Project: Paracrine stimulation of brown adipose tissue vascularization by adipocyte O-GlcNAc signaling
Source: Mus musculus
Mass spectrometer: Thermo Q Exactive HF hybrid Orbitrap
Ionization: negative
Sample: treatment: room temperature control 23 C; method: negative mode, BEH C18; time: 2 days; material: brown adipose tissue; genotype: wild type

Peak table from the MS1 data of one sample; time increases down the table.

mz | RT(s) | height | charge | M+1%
291.146 | 404 | 2.9e4 | - | -
327.218 | 404 | 2.3e4 | - | -
350.923 | 404 | 2.0e4 | - | -
479.290 | 404 | 1.5e4 | - | -
525.296 | 404 | 1.5e4 | - | -
257.176 | 405 | 2.0e4 | - | -
166.051 | 405 | 1.5e4 | - | -
209.118 | 405 | 1.3e4 | - | -
299.186 | 405 | 1.2e4 | - | -
254.176 | 406 | 1.7e4 | - | -
266.052 | 406 | 1.3e4 | - | -
223.134 | 407 | 1.7e4 | - | -
193.090 | 407 | 1.3e4 | - | -
341.197 | 408 | 1.4e4 | - | -
354.925 | 408 | 2.5e4 | - | -
252.073 | 408 | 1.4e4 | - | -
167.021 | 408 | 1.4e4 | - | -
148.970 | 408 | 1.2e4 | - | -
416.895 | 409 | 1.7e4 | - | -
253.083 | 409 | 1.3e4 | - | -
75.009 | 409 | 9.7e4 | - | -
275.150 | 410 | 1.4e4 | - | -
255.160 | 410 | 1.8e4 | - | -
190.955 | 411 | 1.4e4 | - | -
324.218 | 411 | 1.9e4 | - | -
386.230 | 412 | 2.5e4 | - | -
369.239 | 412 | 2.4e4 | - | -
325.202 | 415 | 8.1e4 | 1 | 19
369.228 | 415 | 4.3e4 | 1 | 18
299.132 | 415 | 2.3e4 | - | -
135.031 | 415 | 1.2e4 | - | -
421.187 | 417 | 2.5e5 | 1 | 21
257.919 | 417 | 1.4e4 | - | -
223.028 | 417 | 1.3e4 | - | -
297.171 | 417 | 1.3e4 | - | -
411.158 | 417 | 2.8e4 | 1 | 29
197.118 | 417 | 1.7e4 | - | -
438.177 | 417 | 1.7e4 | - | -
244.101 | 418 | 2.6e5 | 1 | 11
329.079 | 418 | 3.0e4 | - | -
343.158 | 418 | 1.7e4 | - | -
312.088 | 418 | 1.4e4 | - | -
255.121 | 418 | 3.3e4 | - | -
272.111 | 418 | 1.4e4 | - | -
393.228 | 419 | 2.4e4 | 1 | 27
239.067 | 420 | 3.2e4 | - | -
165.092 | 420 | 3.1e4 | - | -
397.221 | 420 | 6.7e4 | 1 | 16
392.229 | 420 | 3.5e4 | - | -
465.208 | 420 | 2.8e4 | 1 | 18
365.210 | 420 | 2.7e4 | - | -
414.211 | 420 | 1.5e4 | - | -
215.051 | 420 | 1.2e4 | - | -
387.192 | 420 | 1.2e4 | - | -
363.125 | 421 | 6.0e4 | 1 | 15
431.112 | 421 | 1.9e4 | - | -
179.071 | 421 | 1.7e4 | - | -
391.245 | 421 | 1.3e4 | - | -
75.009 | 422 | 1.0e5 | - | -
215.165 | 422 | 2.5e4 | - | -
166.051 | 422 | 1.6e4 | - | -
206.057 | 422 | 2.6e4 | - | -
211.134 | 423 | 3.9e4 | - | -
327.218 | 423 | 3.6e4 | 1 | 20
281.143 | 424 | 1.6e4 | - | -
346.235 | 424 | 1.5e4 | - | -
351.218 | 424 | 1.4e4 | - | -
363.225 | 424 | 1.2e4 | - | -
372.239 | 425 | 3.7e4 | 1 | 22
389.229 | 426 | 3.9e4 | 1 | 20
362.210 | 426 | 3.2e4 | 1 | 20
397.221 | 427 | 6.8e4 | 1 | 19
392.229 | 427 | 3.5e4 | 1 | 15
465.208 | 427 | 3.4e4 | 1 | 15
267.160 | 427 | 3.1e4 | - | -
365.210 | 427 | 2.1e4 | - | -
414.211 | 427 | 1.8e4 | - | -
387.192 | 427 | 1.5e4 | - | -
256.192 | 427 | 3.5e4 | - | -
374.255 | 427 | 2.8e4 | - | -
354.228 | 427 | 1.7e4 | - | -
223.028 | 427 | 1.4e4 | - | -
533.195 | 427 | 1.3e4 | - | -
75.009 | 428 | 9.9e4 | - | -
351.218 | 428 | 9.1e4 | 1 | 20
187.134 | 429 | 2.3e5 | 1 | 10
208.145 | 429 | 2.3e4 | - | -
316.208 | 429 | 1.4e4 | - | -
129.976 | 431 | 2.6e5 | - | -
391.213 | 431 | 1.1e5 | 1 | 25
389.229 | 431 | 4.1e4 | 1 | 24
372.239 | 431 | 3.3e4 | 1 | 22
362.210 | 431 | 2.8e4 | - | -
278.143 | 431 | 1.2e4 | - | -
199.134 | 431 | 3.2e4 | - | -
276.181 | 432 | 1.2e4 | - | -
353.233 | 433 | 3.7e4 | 1 | 18
185.118 | 433 | 4.3e4 | 1 | 9
325.202 | 433 | 3.6e4 | 1 | 19
309.207 | 433 | 1.4e4 | - | -
354.228 | 434 | 1.9e4 | - | -
344.896 | 435 | 1.2e4 | - | -
405.224 | 435 | 4.7e4 | 1 | 19
378.205 | 435 | 3.0e4 | 1 | 20
324.218 | 435 | 2.8e4 | - | -
388.234 | 435 | 2.0e4 | - | -
224.129 | 435 | 1.9e4 | - | -
213.056 | 436 | 6.4e4 | 1 | 12
352.221 | 436 | 2.6e4 | - | -
419.205 | 436 | 1.2e4 | - | -
257.176 | 436 | 4.6e4 | - | -
268.192 | 437 | 3.0e4 | - | -
239.165 | 437 | 2.3e4 | - | -
313.148 | 437 | 2.3e4 | - | -
258.942 | 437 | 1.9e4 | - | -
251.165 | 437 | 1.1e4 | - | -
351.218 | 438 | 1.2e5 | - | -
121.944 | 438 | 5.6e4 | - | -
311.186 | 438 | 4.9e4 | - | -
174.956 | 438 | 2.6e5 | - | -
343.158 | 438 | 4.0e4 | 1 | 17
246.153 | 438 | 1.4e4 | - | -
119.947 | 439 | 1.7e5 | - | -
323.223 | 439 | 3.3e4 | 1 | 21
151.026 | 439 | 1.6e4 | - | -
209.118 | 439 | 1.5e4 | - | -
361.163 | 441 | 2.8e5 | 1 | 18
329.233 | 441 | 2.0e5 | 1 | 19
378.153 | 441 | 2.0e5 | 1 | 19
356.171 | 441 | 1.2e5 | 1 | 19
100.934 | 441 | 1.2e5 | - | -
329.152 | 441 | 1.1e5 | 1 | 18
429.150 | 441 | 8.5e4 | 1 | 19
220.147 | 441 | 6.1e4 | - | -
73.295 | 441 | 5.7e4 | - | -
351.134 | 441 | 5.2e4 | 1 | 19
587.359 | 441 | 3.4e4 | - | -
497.137 | 441 | 3.3e4 | - | -
419.122 | 441 | 2.2e4 | - | -
299.186 | 441 | 2.0e4 | - | -
73.296 | 441 | 1.7e4 | - | -
392.229 | 441 | 1.3e4 | - | -
451.132 | 441 | 1.3e4 | - | -
565.126 | 441 | 1.2e4 | - | -
130.087 | 441 | 1.1e5 | - | -
431.171 | 441 | 3.3e4 | - | -
299.026 | 441 | 2.2e4 | - | -
155.108 | 441 | 1.4e4 | - | -
309.171 | 441 | 1.2e4 | - | -
223.028 | 442 | 6.8e4 | - | -
260.078 | 442 | 1.5e4 | - | -
313.148 | 443 | 9.6e4 | 1 | 17
326.930 | 443 | 1.6e4 | - | -
297.047 | 444 | 1.8e4 | - | -
129.976 | 444 | 2.7e5 | - | -
286.937 | 444 | 3.0e4 | - | -
254.176 | 444 | 1.8e4 | - | -
423.218 | 444 | 1.1e4 | - | -
239.165 | 445 | 3.9e4 | 1 | 13
239.129 | 445 | 2.2e5 | 1 | 15
329.233 | 445 | 2.1e5 | 1 | 19
193.087 | 445 | 1.6e5 | 1 | 11
195.139 | 445 | 6.8e4 | - | -
241.144 | 445 | 1.8e4 | - | -
354.228 | 445 | 1.7e4 | - | -
365.210 | 445 | 1.3e4 | - | -
392.229 | 445 | 1.2e4 | - | -
397.221 | 445 | 1.2e4 | - | -
174.956 | 446 | 2.6e5 | - | -
272.186 | 446 | 2.0e4 | - | -
426.145 | 447 | 3.3e4 | - | -
325.148 | 447 | 3.1e4 | - | -
533.311 | 447 | 1.9e4 | - | -
464.301 | 447 | 1.8e4 | - | -
195.953 | 447 | 1.5e4 | - | -
476.265 | 447 | 1.4e4 | - | -
443.135 | 447 | 1.4e4 | - | -
351.218 | 447 | 3.8e4 | 1 | 24
356.244 | 447 | 2.0e4 | - | -
177.092 | 447 | 2.0e4 | - | -
416.116 | 447 | 1.3e4 | - | -
355.158 | 448 | 9.0e4 | 1 | 20
377.140 | 448 | 2.0e4 | - | -
227.165 | 450 | 1.8e4 | - | -
309.171 | 451 | 3.2e4 | 1 | 18
394.917 | 451 | 1.3e4 | - | -
223.134 | 452 | 9.4e4 | 1 | 18
174.002 | 453 | 1.8e4 | - | -
420.250 | 453 | 1.1e5 | 1 | 21
374.245 | 453 | 4.9e4 | 1 | 31
437.240 | 453 | 4.1e4 | - | -
387.214 | 454 | 1.3e5 | 1 | 18
360.195 | 454 | 8.8e4 | 1 | 16
324.218 | 454 | 7.2e4 | 1 | 18
370.223 | 454 | 7.1e4 | 1 | 22
325.202 | 454 | 3.1e4 | - | -
355.187 | 455 | 1.5e5 | 1 | 19
416.229 | 455 | 5.9e4 | - | -
297.047 | 455 | 4.9e4 | - | -
285.207 | 455 | 3.4e4 | 1 | 18
448.306 | 455 | 3.2e4 | - | -
421.221 | 455 | 2.7e4 | - | -
378.236 | 455 | 2.0e4 | - | -
235.121 | 456 | 1.9e5 | 1 | 11
221.155 | 456 | 1.5e5 | 1 | 16
292.192 | 456 | 3.3e4 | - | -
343.213 | 456 | 2.6e4 | - | -
84.551 | 456 | 1.5e4 | - | -
100.934 | 457 | 1.4e5 | - | -
241.181 | 457 | 1.0e5 | 1 | 14
270.207 | 457 | 7.6e4 | - | -
204.973 | 457 | 7.3e4 | 1 | 7
201.150 | 457 | 5.7e4 | - | -
166.023 | 457 | 5.1e4 | 1 | 12
96.960 | 457 | 4.8e4 | - | -
221.981 | 457 | 4.2e4 | - | -
226.966 | 457 | 3.7e4 | - | -
448.161 | 457 | 3.6e4 | - | -
215.165 | 457 | 2.8e4 | - | -
97.012 | 457 | 2.2e4 | - | -
190.108 | 457 | 1.9e4 | - | -
367.212 | 457 | 1.4e4 | - | -
574.279 | 457 | 1.3e4 | - | -
282.207 | 457 | 1.3e4 | - | -
307.191 | 457 | 1.3e4 | - | -
343.249 | 457 | 1.3e4 | - | -
180.034 | 457 | 1.2e4 | - | -
553.342 | 457 | 5.2e4 | 1 | 34
570.334 | 457 | 2.7e4 | 1 | 28
257.176 | 457 | 1.5e4 | - | -
308.099 | 457 | 1.4e4 | - | -
251.165 | 457 | 1.2e4 | - | -
239.060 | 458 | 2.6e5 | 1 | 5
301.121 | 458 | 2.3e5 | 1 | 13
223.028 | 458 | 9.7e4 | - | -
240.059 | 458 | 3.9e4 | - | -
548.311 | 458 | 1.8e4 | - | -
624.298 | 458 | 1.8e4 | - | -
249.149 | 459 | 3.9e4 | - | -
281.137 | 459 | 2.6e4 | - | -
329.233 | 460 | 3.3e4 | 1 | 18
253.181 | 460 | 1.5e4 | - | -
267.114 | 460 | 1.3e4 | - | -
211.134 | 460 | 1.2e4 | - | -
355.249 | 461 | 1.0e5 | 1 | 17
308.223 | 461 | 1.5e4 | - | -
295.191 | 461 | 1.4e4 | - | -
418.244 | 461 | 1.4e4 | - | -
243.160 | 461 | 1.3e4 | - | -
259.191 | 461 | 1.2e4 | - | -
357.174 | 461 | 1.1e5 | 1 | 19
377.233 | 461 | 1.1e5 | 1 | 26
416.229 | 461 | 1.1e5 | 1 | 20
421.221 | 461 | 4.3e4 | 1 | 20
389.210 | 461 | 4.0e4 | 1 | 19
489.208 | 461 | 1.7e4 | - | -
440.229 | 461 | 1.7e4 | - | -
327.163 | 462 | 2.0e5 | - | -
327.218 | 462 | 2.7e4 | 1 | 20
157.123 | 462 | 2.4e4 | - | -
369.174 | 463 | 5.4e4 | 1 | 19
321.077 | 463 | 2.6e4 | 1 | 17
262.074 | 463 | 2.2e4 | - | -
237.149 | 463 | 1.1e5 | 1 | 16
309.207 | 464 | 3.3e4 | 1 | 16
306.146 | 464 | 1.3e4 | - | -
371.190 | 464 | 2.4e4 | - | -
297.047 | 464 | 1.3e4 | - | -
174.956 | 466 | 2.1e5 | - | -
325.148 | 466 | 2.2e4 | - | -
581.241 | 466 | 1.5e4 | - | -
425.103 | 466 | 4.0e4 | 1 | 29
277.144 | 466 | 3.8e4 | 1 | 17
271.191 | 466 | 3.1e4 | - | -
209.155 | 466 | 1.1e4 | - | -
248.080 | 467 | 2.8e4 | - | -
129.976 | 467 | 2.1e5 | - | -
253.181 | 468 | 1.5e4 | - | -
200.012 | 468 | 4.3e4 | - | -
285.126 | 468 | 1.6e4 | - | -
202.009 | 468 | 1.5e4 | - | -
533.311 | 469 | 3.7e4 | 1 | 23
550.301 | 469 | 2.0e4 | - | -
514.284 | 469 | 1.6e4 | - | -
339.163 | 470 | 5.1e4 | 1 | 18
523.282 | 470 | 1.4e4 | - | -
355.249 | 471 | 5.9e4 | 1 | 21
369.174 | 471 | 5.3e4 | 1 | 20
283.191 | 471 | 1.8e4 | - | -
335.051 | 471 | 1.3e4 | - | -
353.233 | 471 | 1.7e5 | 1 | 21
416.229 | 471 | 1.5e4 | - | -
377.233 | 473 | 3.0e4 | 1 | 22
285.164 | 473 | 2.5e4 | - | -
239.159 | 473 | 1.6e4 | - | -
325.202 | 473 | 4.0e4 | 1 | 22
151.026 | 473 | 2.1e4 | - | -
305.176 | 474 | 3.3e4 | 1 | 24
390.250 | 474 | 2.7e4 | - | -
407.240 | 474 | 2.6e4 | - | -
380.221 | 474 | 2.3e4 | - | -
294.084 | 474 | 1.3e4 | - | -
374.255 | 475 | 2.7e4 | 1 | 26
305.943 | 475 | 1.7e4 | - | -
364.226 | 475 | 1.5e4 | - | -
391.245 | 475 | 1.2e4 | - | -
342.174 | 475 | 1.1e4 | - | -
209.118 | 476 | 1.2e4 | - | -
459.202 | 477 | 1.4e5 | 1 | 26
371.207 | 477 | 4.0e4 | - | -
353.233 | 477 | 3.3e4 | - | -
449.173 | 477 | 2.5e4 | 1 | 36
277.144 | 477 | 1.8e4 | - | -
355.249 | 477 | 2.0e4 | - | -
354.229 | 477 | 1.8e4 | - | -
333.207 | 478 | 4.3e4 | 1 | 27
243.196 | 478 | 2.7e4 | - | -
301.121 | 478 | 1.3e4 | - | -
287.222 | 478 | 2.7e4 | - | -
299.026 | 479 | 1.5e4 | - | -
395.205 | 479 | 1.3e4 | - | -
506.252 | 479 | 1.3e4 | - | -
309.207 | 479 | 2.0e5 | 1 | 20
327.218 | 479 | 5.9e4 | - | -
506.193 | 479 | 2.5e4 | - | -
443.197 | 479 | 2.1e4 | - | -
344.154 | 479 | 2.0e4 | - | -
479.174 | 479 | 1.7e4 | - | -
489.203 | 479 | 1.5e4 | - | -
447.134 | 479 | 1.4e4 | - | -
129.976 | 480 | 2.3e5 | - | -
241.072 | 480 | 3.9e4 | 2 | 27
277.181 | 480 | 3.6e4 | 1 | 16
483.151 | 481 | 2.3e4 | - | -
373.234 | 481 | 1.8e4 | - | -
239.165 | 482 | 1.3e4 | - | -
284.223 | 482 | 2.1e5 | 1 | 16
356.244 | 482 | 9.8e4 | 1 | 21
371.190 | 482 | 4.4e4 | 1 | 16
100.934 | 483 | 1.2e5 | - | -
341.179 | 483 | 1.2e5 | 1 | 16
281.121 | 483 | 1.2e4 | - | -
506.252 | 483 | 1.4e4 | - | -
313.238 | 484 | 3.9e4 | 1 | 22
383.113 | 484 | 1.1e4 | - | -
249.149 | 485 | 5.0e4 | 1 | 14
179.108 | 485 | 3.2e4 | - | -
389.229 | 485 | 2.9e4 | - | -
372.239 | 486 | 1.6e5 | 1 | 16
362.210 | 486 | 5.5e4 | 1 | 21
328.213 | 486 | 4.7e4 | 1 | 19
354.229 | 487 | 1.4e5 | 1 | 17
344.200 | 487 | 7.3e4 | - | -
371.219 | 487 | 3.6e4 | - | -
346.197 | 487 | 2.0e4 | - | -
197.118 | 487 | 1.3e4 | - | -
265.181 | 487 | 1.3e4 | - | -
308.223 | 487 | 6.5e4 | 1 | 22
337.119 | 488 | 3.4e4 | - | -
273.124 | 488 | 1.9e4 | - | -
354.109 | 488 | 1.7e4 | - | -
283.152 | 489 | 1.1e5 | 1 | 13
323.223 | 489 | 8.7e4 | 1 | 19
300.143 | 489 | 6.9e4 | - | -
194.082 | 489 | 3.5e4 | - | -
351.140 | 489 | 2.9e4 | - | -
377.194 | 489 | 2.0e4 | - | -
463.192 | 489 | 2.3e4 | 1 | 24
412.195 | 489 | 1.8e4 | - | -
171.103 | 490 | 7.9e4 | 1 | 11
209.118 | 490 | 6.6e4 | 1 | 11
395.205 | 490 | 6.6e4 | 1 | 19
291.196 | 490 | 6.0e4 | 1 | 12
335.150 | 490 | 4.8e4 | - | -
137.097 | 490 | 3.3e4 | - | -
363.194 | 490 | 3.0e4 | - | -
283.191 | 490 | 1.8e4 | - | -
431.171 | 490 | 1.5e4 | - | -
236.105 | 490 | 1.5e4 | - | -
155.108 | 490 | 1.3e4 | - | -
167.108 | 490 | 1.2e4 | - | -
365.191 | 490 | 1.2e4 | - | -
174.956 | 491 | 2.0e5 | - | -
353.179 | 491 | 7.3e4 | - | -
346.215 | 491 | 6.7e4 | 1 | 17
249.153 | 491 | 4.3e4 | - | -
152.978 | 491 | 2.7e4 | - | -
373.234 | 491 | 2.5e4 | - | -
476.192 | 491 | 2.2e4 | - | -
84.991 | 491 | 2.0e4 | - | -
300.950 | 491 | 2.0e4 | - | -
223.134 | 491 | 1.9e4 | - | -
254.917 | 491 | 1.8e4 | - | -
335.223 | 491 | 3.1e4 | 1 | 23
195.139 | 491 | 1.5e4 | - | -
354.228 | 492 | 1.2e5 | 1 | 19
344.200 | 492 | 1.1e5 | 1 | 19
297.124 | 492 | 3.9e4 | - | -
371.219 | 492 | 3.9e4 | - | -
241.181 | 492 | 3.8e4 | - | -
